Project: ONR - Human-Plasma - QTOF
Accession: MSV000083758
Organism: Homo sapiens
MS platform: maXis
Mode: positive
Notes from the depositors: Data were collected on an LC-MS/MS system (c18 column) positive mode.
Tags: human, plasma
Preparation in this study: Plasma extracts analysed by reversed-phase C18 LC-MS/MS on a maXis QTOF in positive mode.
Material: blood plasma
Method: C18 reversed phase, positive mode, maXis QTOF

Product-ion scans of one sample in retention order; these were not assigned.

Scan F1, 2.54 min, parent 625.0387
540.0054, 11 / 622.0285, 100 / 623.0320, 18

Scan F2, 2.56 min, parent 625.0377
477.9898, 4 / 540.0059, 11 / 622.0285, 100 / 623.0316, 17

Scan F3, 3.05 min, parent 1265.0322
226.9547, 11 / 644.0084, 100 / 645.0121, 19 / 646.0100, 4

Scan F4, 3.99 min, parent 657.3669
655.9980, 1 / 657.2654, 1 / 657.3683, 100

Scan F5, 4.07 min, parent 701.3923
135.0033, 4 / 644.0071, 48 / 701.3900, 100

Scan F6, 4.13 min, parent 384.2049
210.8894, 23 / 331.2166, 33 / 384.2060, 100

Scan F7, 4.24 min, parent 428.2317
425.2183, 5 / 425.7200, 6 / 428.2311, 100

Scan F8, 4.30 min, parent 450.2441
89.0614, 5 / 133.0861, 5 / 447.2351, 8 / 450.2422, 100

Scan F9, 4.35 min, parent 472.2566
177.1066, 4 / 469.2142, 5 / 472.2565, 100

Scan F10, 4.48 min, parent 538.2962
80.9517, 2 / 89.0585, 2 / 140.0675, 3 / 166.0897, 3 / 535.2817, 4 / 538.2969, 100

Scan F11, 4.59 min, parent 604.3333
133.0841, 4 / 601.8458, 5 / 604.3350, 100

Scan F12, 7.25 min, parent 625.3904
477.9894, 4 / 540.0056, 10 / 622.0291, 100 / 623.0319, 26
